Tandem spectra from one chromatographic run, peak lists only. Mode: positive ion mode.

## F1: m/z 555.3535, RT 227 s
117.0882	25
131.9704	13
133.0845	100
144.0770	19
161.1147	15
175.0066	13
177.1107	21
199.1234	26
265.1623	16
283.1738	13

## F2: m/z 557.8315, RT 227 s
109.0637	49
133.0853	100
166.0888	40
177.1103	47
178.1131	32
210.1137	46
244.1454	37
321.2115	29
325.0752	32
505.0093	29

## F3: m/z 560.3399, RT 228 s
102.0669	37
124.0824	22
133.0487	16
133.0843	100
221.1360	16
240.1077	19
336.1781	18
390.9061	42
407.0425	17
407.9025	15

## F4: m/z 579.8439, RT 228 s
133.0821	100
134.0915	17
175.0941	26
177.1133	60
191.9776	18
210.1128	27
215.0643	20
221.1346	56
232.1198	19
283.1842	31

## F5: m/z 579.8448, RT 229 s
131.0654	36
132.0364	31
133.0832	100
133.1064	31
177.1087	86
188.1018	28
199.1276	32
226.8963	30
328.1756	31
498.5322	31

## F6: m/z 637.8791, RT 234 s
133.0851	30
177.1099	13
188.1038	13
221.1447	18
492.0895	11
540.0082	14
582.0238	17
602.0191	100
603.0233	20
618.0015	11

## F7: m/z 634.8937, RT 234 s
102.0652	14
131.0663	24
131.1253	13
133.0857	100
142.9382	14
155.0998	13
166.0834	18
177.1109	72
221.1404	16
239.1406	16

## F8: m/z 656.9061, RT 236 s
109.0805	13
117.0899	13
133.0849	100
177.1138	41
221.1376	29
260.0414	14
265.1606	17
442.2685	13
603.0563	13
611.3161	19

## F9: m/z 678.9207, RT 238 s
133.0842	100
144.0619	17
177.1102	16
210.9973	23
243.9834	14
265.1606	14
340.0591	17
341.2648	15
516.8069	16
556.8442	22

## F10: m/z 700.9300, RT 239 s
117.0939	12
131.0759	12
133.0881	18
144.0740	12
177.1085	22
287.1415	12
309.1884	14
616.4902	11
623.0156	12
644.0127	100

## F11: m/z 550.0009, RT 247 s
124.0757	29
133.0607	22
133.0832	100
134.0866	31
146.0834	18
177.1081	61
303.1839	17
315.1850	18
416.2340	19
490.0893	19

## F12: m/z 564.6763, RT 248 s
124.0789	46
133.0823	100
146.0921	30
151.0529	24
177.1133	56
221.1436	25
239.1512	16
303.9045	14
332.2155	15
437.0677	14

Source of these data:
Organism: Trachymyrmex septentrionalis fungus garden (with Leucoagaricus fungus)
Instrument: maXis
Sample: extract: dichloromethane-methanol 2:1; material: fungus garden; setting: North Carolina (colony collection site); latitude and longitude as deposited: 34.39 N, 79.00 W; health: healthy; method: UPLC C18 reversed phase, maXis Q-TOF, ESI positive
Study: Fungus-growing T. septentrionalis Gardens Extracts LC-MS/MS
